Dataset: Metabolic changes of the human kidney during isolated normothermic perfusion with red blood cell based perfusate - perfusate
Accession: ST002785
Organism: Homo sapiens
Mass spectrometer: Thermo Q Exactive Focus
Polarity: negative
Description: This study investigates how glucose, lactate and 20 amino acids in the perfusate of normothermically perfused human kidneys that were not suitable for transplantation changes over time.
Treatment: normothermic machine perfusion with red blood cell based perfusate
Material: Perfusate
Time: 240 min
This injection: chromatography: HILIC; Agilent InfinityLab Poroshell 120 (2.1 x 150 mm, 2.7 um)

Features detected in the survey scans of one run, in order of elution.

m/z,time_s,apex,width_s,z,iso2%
368.108,476,1.6e5,46,-,-
149.045,477,1.9e5,52,-,-
156.912,478,7.0e4,88,-,-
366.163,478,9.8e4,41,-,-
185.093,478,9.0e4,53,-,-
144.038,479,5.3e4,52,-,-
448.131,479,5.2e4,56,-,-
240.036,479,2.8e4,44,-,-
547.168,479,6.1e4,37,-,-
117.049,479,3.0e4,47,-,-
119.001,480,3.0e4,4,-,-
85.029,480,8.5e4,65,-,-
119.069,480,3.9e4,25,-,-
131.035,482,2.0e5,57,-,-
216.981,482,4.4e4,13,-,-
168.018,482,7.7e4,12,-,-
169.025,483,5.4e4,24,-,-
125.900,483,3.7e4,5,-,-
335.049,483,2.0e5,9,-,-
347.083,483,1.2e5,11,-,-
224.979,483,2.9e4,9,-,-
230.016,484,2.1e5,13,-,-
166.013,484,1.3e5,15,-,-
125.900,484,5.5e4,3,-,-
251.998,484,8.3e4,14,-,-
266.946,484,5.3e4,12,-,-
249.024,484,3.3e4,10,-,-
189.003,484,3.1e4,12,-,-
123.902,485,1.3e5,22,-,-
72.993,485,3.6e4,56,-,-
147.946,486,3.3e4,19,-,-
119.000,487,3.9e4,12,-,-
218.103,487,7.1e4,10,-,-
245.114,487,3.3e4,41,-,-
348.104,488,3.0e4,26,-,-
246.074,488,4.4e4,26,-,-
238.080,488,5.3e4,17,-,-
454.106,488,2.8e4,14,-,-
125.900,489,3.9e4,7,-,-
123.027,489,3.3e4,26,-,-
